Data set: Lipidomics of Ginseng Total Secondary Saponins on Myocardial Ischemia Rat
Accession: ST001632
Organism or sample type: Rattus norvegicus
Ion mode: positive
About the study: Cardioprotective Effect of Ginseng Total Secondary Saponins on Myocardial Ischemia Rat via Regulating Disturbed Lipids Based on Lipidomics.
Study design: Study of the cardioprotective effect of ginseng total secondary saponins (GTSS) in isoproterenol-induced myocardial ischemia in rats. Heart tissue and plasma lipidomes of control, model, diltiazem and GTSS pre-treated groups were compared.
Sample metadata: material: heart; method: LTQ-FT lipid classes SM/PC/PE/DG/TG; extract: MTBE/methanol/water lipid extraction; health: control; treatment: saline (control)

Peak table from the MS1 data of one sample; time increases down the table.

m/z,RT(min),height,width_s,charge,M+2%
783.572,14.59,5.3e3,6,-,-
718.469,14.59,3.5e3,7,-,-
793.555,14.67,5.4e3,11,-,-
599.503,15.06,5.6e3,7,-,-
792.551,15.13,3.5e3,7,-,-
905.678,15.24,4.2e3,9,-,-
855.683,15.62,4.6e3,7,-,-
758.569,15.67,3.9e3,7,-,-
787.603,15.69,4.3e3,9,-,-
927.809,15.70,4.7e3,5,-,-
782.569,16.22,5.1e3,15,-,-
893.758,16.23,3.8e3,5,-,-
681.518,16.25,5.4e3,4,-,-
786.600,16.28,4.2e3,6,-,-
717.467,16.36,5.3e3,8,-,-
899.789,16.80,5.3e3,11,-,-
679.489,16.80,2.3e3,13,-,-
869.757,16.82,4.0e3,4,-,-
912.749,16.87,4.5e3,7,-,-
896.770,16.87,3.8e3,7,-,-
792.552,16.87,3.2e3,19,-,-
697.541,16.90,4.7e3,9,-,-
893.700,16.93,2.8e3,4,-,-
853.769,17.17,4.5e3,6,-,-
928.666,17.22,5.0e3,8,-,-
851.789,17.27,4.7e3,39,-,-
879.760,17.28,2.0e3,7,-,-
697.541,17.32,5.0e3,5,-,-
813.658,17.33,5.2e3,9,-,-
794.601,17.33,4.1e3,11,-,-
906.683,17.33,2.5e3,9,-,-
899.789,17.35,4.7e3,34,-,-
425.215,17.38,2.9e3,6,-,-
879.740,17.38,2.1e3,6,-,-
898.734,17.48,2.7e3,11,-,-
566.428,17.50,3.1e3,7,-,-
697.541,17.55,3.4e3,31,-,-
816.584,17.55,2.8e3,29,-,-
903.821,17.58,3.9e3,14,-,-
768.552,17.60,2.3e3,13,-,-
